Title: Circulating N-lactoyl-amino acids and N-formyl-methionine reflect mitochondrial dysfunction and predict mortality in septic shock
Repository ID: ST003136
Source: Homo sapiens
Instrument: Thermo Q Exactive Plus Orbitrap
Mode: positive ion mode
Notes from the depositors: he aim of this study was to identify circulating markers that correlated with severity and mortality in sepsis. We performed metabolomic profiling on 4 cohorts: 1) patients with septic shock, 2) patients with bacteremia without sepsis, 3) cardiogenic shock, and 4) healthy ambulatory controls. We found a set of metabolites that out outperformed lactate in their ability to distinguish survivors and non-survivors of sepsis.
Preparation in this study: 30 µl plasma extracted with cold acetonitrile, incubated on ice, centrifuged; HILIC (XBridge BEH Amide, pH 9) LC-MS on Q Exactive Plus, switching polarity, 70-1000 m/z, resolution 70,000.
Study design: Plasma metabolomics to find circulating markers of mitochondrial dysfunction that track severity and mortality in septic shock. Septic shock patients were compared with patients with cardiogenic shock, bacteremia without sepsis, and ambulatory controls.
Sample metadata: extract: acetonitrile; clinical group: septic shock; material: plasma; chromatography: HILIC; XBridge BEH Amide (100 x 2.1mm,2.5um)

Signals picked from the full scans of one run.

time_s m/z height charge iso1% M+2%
334 152.022 3.3e5 - - -
334 154.063 2.8e5 - - -
334 155.082 2.7e5 - - -
334 247.129 1.5e5 - - -
334 301.971 1.4e5 - - -
334 286.957 1.3e5 - - -
334 443.061 1.2e5 - - -
335 241.095 1.5e6 - - -
335 305.063 8.2e5 - - -
335 343.019 6.9e5 - - -
335 232.842 6.2e5 - - -
335 279.051 5.4e5 - - -
335 284.134 5.2e5 - - -
335 272.977 2.6e5 - - -
337 203.139 1.6e6 1 11 -
337 351.069 1.0e6 - - -
337 158.056 5.4e5 - - -
337 191.098 4.9e5 - - -
337 76.073 4.5e5 - - -
337 115.029 3.7e5 - - -
337 309.986 2.7e5 - - -
337 474.765 2.0e5 - - -
337 234.840 1.9e5 - - -
337 94.933 1.7e5 - - -
337 134.129 1.4e5 - - -
338 118.061 9.5e5 - - -
338 314.787 6.2e5 - - -
338 330.139 5.8e5 - - -
338 242.967 4.4e5 - - -
338 376.788 3.5e5 - - -
338 316.785 2.5e5 - - -
338 278.830 1.7e5 - - -
338 476.744 1.7e5 - - -
339 195.977 2.4e6 - - -
339 102.055 1.9e6 - - -
339 152.141 9.7e5 - - -
339 276.832 5.6e5 - - -
339 208.119 4.5e5 - - -
339 77.073 4.4e5 - - -
339 307.102 4.4e5 - - -
339 178.951 3.3e5 - - -
339 197.975 3.2e5 - - -
339 298.045 2.9e5 - - -
339 175.108 2.3e5 - - -
339 414.743 2.3e5 - - -
339 638.699 1.6e5 - - -
339 91.054 1.2e5 - - -
340 170.163 2.4e6 - - -
340 74.060 1.6e6 - - -
340 246.237 1.5e6 - - -
340 237.181 1.2e6 - - -
340 172.166 9.1e5 - - -
340 116.107 4.7e5 - - -
340 191.175 2.2e5 - - -
340 136.022 1.3e5 - - -
340 146.081 1.3e5 - - -
341 180.003 2.1e6 - - -
341 229.155 1.5e6 - - -
341 317.056 1.4e6 - - -
341 220.941 8.6e5 - - -
341 132.102 4.5e5 - - -
341 241.155 4.4e5 - - -
342 84.081 2.1e6 - - -
342 125.021 1.5e6 - - -
342 382.949 1.5e6 - - -
342 282.071 1.3e6 - - -
342 266.923 1.3e6 - - -
342 291.128 1.2e6 - - -
342 192.074 1.1e6 - - -
342 146.926 1.1e6 - - -
342 151.048 1.1e6 - - -
342 464.952 1.0e6 - - -
342 122.964 9.8e5 - - -
342 348.100 7.4e5 - - -
342 144.102 7.2e5 - - -
342 139.084 4.9e5 - - -
342 244.960 4.6e5 - - -
342 414.897 3.9e5 - - -
342 310.931 3.4e5 - - -
342 83.060 3.1e5 - - -
343 199.142 2.3e6 - - -
343 612.984 2.0e6 1 23 -
343 134.019 1.8e6 - - -
343 694.987 1.4e6 - - -
343 246.033 1.3e6 - - -
343 575.976 1.3e6 - - -
343 182.058 1.1e6 - - -
343 718.948 1.1e6 - - -
343 257.143 1.0e6 - - -
343 534.975 9.9e5 - - -
343 657.979 9.7e5 - - -
343 337.036 8.9e5 - - -
343 262.064 6.0e5 - - -
343 505.954 5.9e5 - - -
343 710.962 5.6e5 - - -
343 294.235 5.2e5 - - -
343 599.937 4.8e5 - - -
343 940.996 4.5e5 - - -
343 681.941 4.2e5 - - -
343 180.061 4.2e5 - - -
343 574.044 2.8e5 - - -
345 335.095 1.6e6 - - -
345 165.100 8.4e5 - - -
345 616.978 7.9e5 - - -
345 166.084 6.8e5 - - -
345 776.990 6.8e5 - - -
345 370.083 5.5e5 - - -
345 206.076 5.1e5 - - -
345 669.960 4.9e5 - - -
345 858.993 4.8e5 - - -
345 204.179 4.8e5 - - -
345 452.085 3.4e5 - - -
346 186.987 2.3e6 - - -
346 448.015 2.1e6 - - -
346 366.012 2.0e6 - - -
346 225.157 2.0e6 - - -
346 530.018 1.9e6 - - -
346 204.013 1.8e6 - - -
346 614.028 1.5e6 - - -
346 244.006 1.2e6 - - -
346 696.031 1.2e6 - - -
346 202.006 1.2e6 - - -
346 612.021 1.2e6 - - -
346 350.984 1.1e6 - - -
346 309.977 1.1e6 - - -
346 307.971 1.0e6 - - -
346 391.980 9.3e5 - - -
346 694.025 8.8e5 - - -
346 555.987 8.6e5 - - -
346 778.034 8.1e5 - - -
346 389.973 7.9e5 - - -
346 298.025 7.6e5 - - -
346 637.989 7.0e5 - - -
346 576.498 6.9e5 - - -
346 241.998 6.9e5 - - -
346 473.984 6.6e5 - - -
346 78.046 6.5e5 - - -
346 514.968 6.1e5 - - -
346 288.079 5.9e5 - - -
346 547.477 5.5e5 - - -
346 553.980 5.5e5 - - -
346 679.515 5.5e5 - - -
346 617.500 5.2e5 - - -
346 658.503 4.7e5 - - -
346 187.081 4.4e5 - - -
346 471.976 4.3e5 - - -
346 635.983 4.1e5 - - -
346 436.013 3.7e5 - - -
346 462.031 3.1e5 - - -
346 826.982 2.8e5 - - -
347 188.999 2.4e6 - - -
347 187.004 1.5e6 - - -
347 269.018 1.3e6 - - -
347 638.012 1.2e6 1 18 -
347 75.444 1.1e6 - - -
347 896.002 1.1e6 - - -
347 535.497 8.3e5 - - -
347 128.948 7.0e5 - - -
347 855.504 6.7e5 - - -
347 978.005 6.6e5 - - -
347 84.556 6.0e5 - - -
347 843.520 4.3e5 - - -
347 186.911 3.6e5 - - -
347 518.015 3.3e5 - - -
347 87.218 3.1e5 - - -
347 87.749 2.8e5 - - -
347 465.041 2.5e5 - - -
348 681.018 1.5e6 - - -
348 350.979 1.1e6 - - -
348 732.498 1.1e6 2 47 -
348 802.020 9.6e5 2 53 -
348 268.975 8.6e5 - - -
348 432.974 8.3e5 - - -
348 527.991 7.8e5 - - -
348 255.021 6.4e5 - - -
348 269.147 6.4e5 - - -
348 587.957 6.0e5 - - -
348 576.478 5.5e5 - - -
348 354.077 5.4e5 - - -
348 761.518 5.4e5 - - -
348 78.107 5.1e5 - - -
348 937.505 4.9e5 - - -
348 244.954 4.8e5 - - -
348 925.523 4.7e5 - - -
348 597.512 3.8e5 - - -
348 378.062 3.2e5 - - -
348 96.329 2.1e5 - - -
348 129.003 2.0e5 - - -
349 720.017 1.2e6 2 47 -
349 609.994 6.9e5 - - -
349 498.970 3.2e5 - - -
349 135.003 3.1e5 - - -
350 813.999 1.5e6 1 19 -
350 855.001 1.3e6 1 25 -
350 896.503 6.0e5 - - -
350 105.003 5.8e5 - - -
350 949.484 5.4e5 - - -
350 638.514 5.4e5 - - -
350 241.029 4.9e5 - - -
350 704.980 4.7e5 - - -
